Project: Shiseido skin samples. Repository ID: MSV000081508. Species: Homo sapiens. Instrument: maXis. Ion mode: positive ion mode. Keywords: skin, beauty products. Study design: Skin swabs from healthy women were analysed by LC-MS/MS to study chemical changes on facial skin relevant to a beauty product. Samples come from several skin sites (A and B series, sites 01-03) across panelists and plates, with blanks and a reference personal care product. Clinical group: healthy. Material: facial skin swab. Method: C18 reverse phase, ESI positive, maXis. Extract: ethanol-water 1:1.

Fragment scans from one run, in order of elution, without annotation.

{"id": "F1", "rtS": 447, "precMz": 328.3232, "m_z": [267.225, 226.175, 263.074, 305.954, 313.337, 303.284, 295.152, 309.273, 318.031, 95.006, 236.053, 254.085], "int": [100, 97, 97, 83, 79, 74, 72, 56, 22, 20, 20, 19]}

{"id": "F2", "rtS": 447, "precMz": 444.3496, "m_z": [203.982, 285.239, 284.312, 283.267, 219.056, 250.030, 330.839, 363.133, 109.100, 343.006, 313.303, 209.080, 210.149, 327.257], "int": [100, 98, 84, 80, 79, 79, 76, 74, 73, 71, 65, 59, 52, 49]}

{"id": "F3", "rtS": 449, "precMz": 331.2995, "m_z": [149.067, 331.303, 118.078, 329.208, 263.937, 313.201, 286.062, 314.298, 301.963, 328.131], "int": [100, 84, 75, 64, 57, 46, 45, 42, 16, 16]}

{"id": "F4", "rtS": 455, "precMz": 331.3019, "m_z": [331.298, 329.192, 329.226, 147.081, 297.197, 272.957, 262.834, 314.271, 196.874, 197.174, 314.318, 109.100, 313.296, 235.013], "int": [100, 34, 30, 20, 16, 13, 13, 13, 12, 12, 11, 11, 10, 10]}

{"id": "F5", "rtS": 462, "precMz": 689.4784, "m_z": [689.479, 405.209, 311.292, 659.432, 309.280, 177.115, 687.602, 597.670, 687.817, 687.059, 406.227, 308.221, 419.241, 639.363], "int": [100, 8, 5, 4, 3, 3, 3, 2, 2, 2, 2, 2, 2, 2]}

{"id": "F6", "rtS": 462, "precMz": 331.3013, "m_z": [331.301, 313.274, 329.229, 95.016, 270.855, 259.079, 313.302, 262.880, 316.295, 327.960, 313.204, 276.812], "int": [100, 60, 57, 51, 44, 39, 39, 34, 28, 26, 11, 10]}

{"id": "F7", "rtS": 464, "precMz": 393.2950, "m_z": [393.301, 327.241, 299.087, 87.052, 377.180, 340.216, 349.183, 308.161, 337.182, 371.198, 353.280, 208.111, 366.993, 267.858], "int": [100, 13, 11, 11, 10, 8, 6, 6, 6, 6, 4, 2, 2, 2]}

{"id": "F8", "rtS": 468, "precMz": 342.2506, "m_z": [342.254, 197.147, 100.073, 160.122, 161.146, 325.255, 202.923, 158.139, 325.076, 80.953, 308.221, 159.114, 334.284, 250.223], "int": [100, 15, 14, 12, 12, 11, 10, 10, 10, 10, 9, 9, 9, 9]}

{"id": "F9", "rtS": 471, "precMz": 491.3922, "m_z": [311.293, 312.297, 385.327, 429.363, 386.327, 430.356, 474.381, 145.083, 473.374], "int": [100, 25, 10, 9, 3, 3, 2, 2, 2]}

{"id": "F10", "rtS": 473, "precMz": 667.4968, "m_z": [311.293, 667.504, 312.298, 601.430, 133.085, 189.111, 443.367, 177.112, 602.426, 473.377, 251.157, 649.479, 309.281, 651.260], "int": [100, 35, 25, 15, 9, 7, 6, 6, 6, 5, 5, 5, 4, 4]}

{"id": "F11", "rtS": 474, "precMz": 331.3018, "m_z": [331.301, 83.086, 309.698, 197.079, 309.198, 219.051, 117.074, 121.066, 203.981, 327.273, 119.090, 240.915, 327.906, 313.006], "int": [100, 24, 22, 22, 20, 18, 16, 16, 15, 15, 13, 13, 12, 12]}

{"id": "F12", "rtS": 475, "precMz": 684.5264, "m_z": [311.294, 655.030, 146.094, 682.498, 226.114, 560.742, 336.983, 523.332, 175.097, 243.142, 681.490, 113.061, 311.358, 667.505], "int": [100, 42, 41, 40, 38, 36, 35, 35, 33, 33, 33, 32, 31, 31]}

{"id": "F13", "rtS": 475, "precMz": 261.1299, "m_z": [261.132, 162.900, 202.895, 242.117], "int": [100, 11, 9, 9]}

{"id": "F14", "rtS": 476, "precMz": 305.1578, "m_z": [305.156, 259.165, 286.813, 107.068, 285.276, 241.882, 303.134, 239.897, 212.878, 211.895, 280.898, 262.890, 204.828], "int": [100, 22, 18, 17, 15, 14, 14, 13, 11, 10, 10, 5, 3]}

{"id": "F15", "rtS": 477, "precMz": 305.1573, "m_z": [305.158, 269.177, 263.900, 264.884, 286.912, 209.783], "int": [100, 11, 10, 6, 6, 2]}

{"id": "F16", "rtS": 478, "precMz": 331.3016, "m_z": [331.302, 329.246, 151.096, 313.290, 253.211, 258.210, 310.849, 290.210, 314.300, 175.033, 313.954, 119.884], "int": [100, 37, 25, 23, 22, 21, 18, 17, 16, 13, 12, 5]}

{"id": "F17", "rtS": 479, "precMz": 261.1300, "m_z": [261.133, 238.914, 237.940, 254.901, 174.099, 243.137], "int": [100, 9, 9, 8, 7, 6]}

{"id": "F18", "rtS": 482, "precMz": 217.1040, "m_z": [217.105, 85.752, 151.493], "int": [100, 6, 3]}

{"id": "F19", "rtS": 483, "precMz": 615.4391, "m_z": [615.446, 168.102, 613.427, 554.775, 367.360, 87.042, 497.052, 445.322, 406.197, 250.102, 344.930, 522.764, 163.147, 259.027], "int": [100, 6, 6, 5, 5, 4, 4, 4, 4, 3, 3, 3, 3, 3]}

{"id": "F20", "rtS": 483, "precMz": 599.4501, "m_z": [599.451, 309.281, 597.420, 582.527, 357.173, 84.093, 210.152, 168.007, 484.721, 596.439, 244.846, 311.288, 133.088, 170.121], "int": [100, 10, 8, 7, 6, 5, 5, 5, 5, 5, 4, 4, 4, 4]}

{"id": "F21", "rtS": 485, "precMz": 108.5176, "m_z": [99.512, 90.948, 106.585], "int": [100, 46, 21]}

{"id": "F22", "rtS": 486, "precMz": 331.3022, "m_z": [331.304, 275.265, 313.295, 137.128, 288.857, 134.994, 311.269, 241.257, 245.998, 293.872, 329.310, 184.994, 318.222, 310.877], "int": [100, 28, 27, 23, 22, 18, 18, 17, 17, 16, 15, 15, 14, 9]}

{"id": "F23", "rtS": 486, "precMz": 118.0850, "m_z": [118.085, 78.320], "int": [100, 5]}

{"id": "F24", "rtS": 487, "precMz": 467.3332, "m_z": [467.334, 423.322, 327.228, 401.206, 331.175, 269.136, 302.820, 434.682, 392.837, 356.802, 381.736], "int": [100, 6, 6, 5, 5, 3, 3, 2, 2, 1, 1]}

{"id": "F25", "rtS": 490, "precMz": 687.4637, "m_z": [687.465, 685.487, 627.441, 685.890, 403.194, 261.083, 684.525, 310.285, 671.103, 354.346, 677.468, 301.211, 618.780, 417.157], "int": [100, 3, 2, 2, 2, 2, 2, 2, 2, 1, 1, 1, 1, 1]}

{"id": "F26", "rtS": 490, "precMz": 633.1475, "m_z": [633.155, 223.061, 159.018, 119.082, 312.298, 455.093, 290.102, 112.123, 294.953, 447.186, 357.068, 299.089, 400.730, 545.159], "int": [100, 38, 26, 25, 24, 22, 22, 19, 19, 19, 18, 17, 16, 16]}

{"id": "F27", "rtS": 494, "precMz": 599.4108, "m_z": [599.415, 597.437, 597.887, 597.516, 554.651, 383.843, 142.087, 284.809, 416.723, 95.084, 563.358, 297.312, 597.308, 580.485], "int": [100, 4, 4, 3, 3, 3, 3, 3, 3, 2, 2, 2, 2, 2]}

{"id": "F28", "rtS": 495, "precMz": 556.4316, "m_z": [556.438, 334.272, 308.219, 105.076, 140.074, 240.158, 554.705, 554.439, 342.811, 554.359, 382.761, 491.782, 222.189, 554.378], "int": [100, 16, 13, 8, 8, 7, 6, 6, 5, 5, 5, 4, 4, 4]}

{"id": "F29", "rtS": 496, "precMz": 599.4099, "m_z": [597.461, 597.430, 165.982, 531.836, 281.761, 173.076, 521.416, 457.190, 576.989, 562.747, 184.885, 413.882, 433.056, 400.837], "int": [100, 85, 74, 72, 70, 64, 53, 50, 48, 44, 44, 37, 35, 34]}

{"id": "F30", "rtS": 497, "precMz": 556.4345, "m_z": [556.439, 334.274, 308.219, 554.888, 95.089, 553.424, 169.997, 311.237, 553.370, 309.226, 270.246, 248.250, 107.088, 310.228], "int": [100, 14, 14, 3, 3, 2, 2, 2, 2, 2, 2, 2, 2, 2]}

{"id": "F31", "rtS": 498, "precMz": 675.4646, "m_z": [675.466, 644.443, 643.447, 673.480, 602.437, 645.448, 601.426, 537.645, 133.090, 121.064, 332.063, 309.162, 257.123, 366.109], "int": [100, 54, 53, 35, 20, 12, 11, 10, 10, 8, 7, 7, 7, 7]}

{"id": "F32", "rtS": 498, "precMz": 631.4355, "m_z": [631.438, 599.412, 629.467, 600.418, 107.971, 301.190, 288.919, 557.391, 559.417, 533.788, 377.286, 558.401, 207.174, 621.404], "int": [100, 64, 39, 35, 10, 10, 9, 8, 8, 7, 7, 7, 5, 5]}

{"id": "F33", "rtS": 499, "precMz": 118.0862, "m_z": [118.084, 109.606], "int": [100, 13]}

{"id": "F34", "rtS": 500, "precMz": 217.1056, "m_z": [217.107, 116.979, 177.950, 160.106], "int": [100, 16, 11, 10]}

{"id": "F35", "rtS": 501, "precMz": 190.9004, "m_z": [149.949, 172.984, 133.066, 175.076, 141.090], "int": [100, 100, 80, 49, 17]}

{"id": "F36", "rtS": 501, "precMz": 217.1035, "m_z": [217.102, 148.115, 194.971, 174.099, 149.078, 182.914], "int": [100, 22, 16, 14, 10, 9]}

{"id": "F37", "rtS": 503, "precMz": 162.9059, "m_z": [162.906, 99.048], "int": [100, 8]}

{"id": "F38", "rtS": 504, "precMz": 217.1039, "m_z": [95.061, 80.946, 188.104, 176.050, 175.972], "int": [100, 68, 65, 58, 16]}

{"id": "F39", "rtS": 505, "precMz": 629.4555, "m_z": [629.464, 232.161, 101.056, 259.137, 528.745, 626.336, 356.069, 285.003, 159.068, 626.407, 346.856, 575.400, 627.412, 454.812], "int": [100, 9, 9, 9, 7, 7, 7, 6, 6, 6, 5, 4, 4, 4]}

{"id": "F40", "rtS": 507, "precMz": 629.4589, "m_z": [629.459, 456.827, 311.278, 107.053, 379.359, 626.921, 626.439, 121.100, 284.192, 627.446, 326.799, 599.399, 277.222, 581.874], "int": [100, 14, 12, 11, 11, 11, 11, 10, 10, 10, 9, 9, 9, 8]}

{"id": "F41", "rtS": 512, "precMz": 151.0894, "m_z": [151.087, 124.079, 133.930, 118.969], "int": [100, 26, 24, 22]}

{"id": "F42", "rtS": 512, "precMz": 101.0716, "m_z": [101.072, 101.119, 101.008], "int": [100, 10, 2]}

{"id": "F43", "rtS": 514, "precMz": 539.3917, "m_z": [539.394, 282.279, 255.230, 153.129, 506.797, 257.906, 456.680, 115.965, 189.052, 386.978, 135.966, 446.723, 537.527, 233.091], "int": [100, 10, 7, 7, 6, 6, 6, 5, 5, 5, 5, 5, 5, 4]}

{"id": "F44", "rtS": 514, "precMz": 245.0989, "m_z": [245.101, 179.982, 201.099, 204.116], "int": [100, 20, 13, 9]}

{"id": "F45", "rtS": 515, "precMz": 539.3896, "m_z": [539.395, 537.541, 282.283, 521.526, 464.747, 311.253, 338.102, 536.445, 229.929, 191.019, 410.236, 302.962, 537.710, 303.031], "int": [100, 48, 45, 30, 30, 27, 26, 25, 22, 20, 20, 19, 18, 18]}

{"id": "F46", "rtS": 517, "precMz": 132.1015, "m_z": [132.100, 86.099, 106.017, 90.056], "int": [100, 47, 42, 25]}

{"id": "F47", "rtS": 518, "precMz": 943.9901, "m_z": [943.997, 580.997, 109.066, 480.748, 309.286, 489.773, 282.275, 176.036, 611.313, 283.262, 177.113, 612.983, 557.350, 740.645], "int": [100, 30, 29, 29, 26, 26, 24, 21, 21, 20, 19, 18, 18, 16]}

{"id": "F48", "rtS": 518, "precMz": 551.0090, "m_z": [537.986, 528.987, 295.279, 536.999, 527.986, 208.936, 306.148, 538.029, 247.929, 123.041, 386.763, 534.484, 381.317, 523.039], "int": [100, 62, 49, 49, 47, 43, 36, 34, 34, 33, 30, 30, 28, 28]}

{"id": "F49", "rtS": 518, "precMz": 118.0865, "m_z": [118.083, 100.075], "int": [100, 12]}

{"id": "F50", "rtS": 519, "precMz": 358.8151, "m_z": [191.101, 120.062, 190.899, 357.292, 191.899, 357.227, 357.265, 248.143, 229.028, 342.154, 190.115], "int": [100, 98, 97, 79, 76, 62, 62, 54, 48, 47, 18]}

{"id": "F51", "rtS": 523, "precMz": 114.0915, "m_z": [114.091, 114.061, 113.069], "int": [100, 33, 25]}

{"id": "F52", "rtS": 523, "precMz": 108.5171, "m_z": [94.944], "int": [100]}

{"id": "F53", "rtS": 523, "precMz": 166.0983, "m_z": [166.100, 124.086, 150.061, 125.079], "int": [100, 65, 24, 22]}

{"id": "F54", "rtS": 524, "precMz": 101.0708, "m_z": [101.071, 101.114, 101.292], "int": [100, 18, 5]}

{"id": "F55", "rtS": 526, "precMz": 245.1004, "m_z": [245.098, 203.972], "int": [100, 10]}

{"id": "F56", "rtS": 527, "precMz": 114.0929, "m_z": [114.091, 113.111, 114.032, 114.050], "int": [100, 19, 9, 8]}

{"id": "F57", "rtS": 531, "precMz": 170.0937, "m_z": [170.097, 130.058, 104.891], "int": [100, 12, 5]}

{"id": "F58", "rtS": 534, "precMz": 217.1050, "m_z": [217.104, 198.060], "int": [100, 7]}

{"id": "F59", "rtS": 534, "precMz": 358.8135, "m_z": [190.899, 257.074, 301.133, 299.127, 340.150, 188.909, 301.104, 357.225, 80.948, 313.203, 244.836, 314.753, 229.768], "int": [100, 48, 46, 44, 44, 41, 39, 33, 31, 30, 28, 22, 10]}

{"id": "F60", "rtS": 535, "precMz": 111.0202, "m_z": [98.964], "int": [100]}
